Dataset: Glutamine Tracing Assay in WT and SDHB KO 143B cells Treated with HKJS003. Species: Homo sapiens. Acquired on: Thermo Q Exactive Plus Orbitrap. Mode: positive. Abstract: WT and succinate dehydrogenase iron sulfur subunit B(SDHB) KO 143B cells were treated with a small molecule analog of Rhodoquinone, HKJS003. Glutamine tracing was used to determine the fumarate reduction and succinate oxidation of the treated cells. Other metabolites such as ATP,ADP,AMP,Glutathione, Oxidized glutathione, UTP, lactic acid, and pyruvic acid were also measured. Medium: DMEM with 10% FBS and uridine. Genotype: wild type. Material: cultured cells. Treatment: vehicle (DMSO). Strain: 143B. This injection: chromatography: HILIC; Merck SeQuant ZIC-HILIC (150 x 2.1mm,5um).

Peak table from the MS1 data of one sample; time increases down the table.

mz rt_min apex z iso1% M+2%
115.095 8.61 7.0e4 - - -
210.087 8.61 7.0e4 - - -
541.161 8.61 6.5e4 - - -
233.059 8.63 2.6e5 - - -
157.074 8.63 2.4e5 - - -
162.022 8.63 2.3e5 - - -
615.175 8.63 2.2e5 - - -
100.022 8.63 2.2e5 - - -
76.022 8.63 1.7e5 - - -
626.206 8.63 1.4e5 - - -
190.108 8.63 1.4e5 - - -
349.057 8.63 1.2e5 - - -
142.086 8.63 1.1e5 - - -
109.082 8.63 9.8e4 - - -
95.086 8.63 9.0e4 - - -
175.072 8.63 8.3e4 - - -
101.060 8.65 3.3e5 - - -
337.085 8.65 1.9e5 - - -
519.179 8.65 1.6e5 - - -
347.044 8.65 1.4e5 - - -
154.067 8.65 1.4e5 - - -
524.196 8.65 1.4e5 - - -
91.055 8.65 1.1e5 - - -
119.084 8.65 1.0e5 - - -
123.081 8.65 9.5e4 - - -
202.144 8.65 8.5e4 - - -
76.021 8.65 8.3e4 - - -
324.217 8.65 5.6e4 - - -
242.077 8.68 2.3e5 - - -
333.177 8.68 2.1e5 - - -
298.097 8.68 1.9e5 - - -
238.076 8.68 1.8e5 - - -
133.099 8.68 1.8e5 - - -
112.095 8.68 1.7e5 - - -
225.131 8.68 1.4e5 - - -
93.045 8.68 1.4e5 - - -
126.092 8.68 1.3e5 - - -
239.073 8.68 1.2e5 - - -
185.117 8.68 1.0e5 - - -
197.041 8.68 1.0e5 - - -
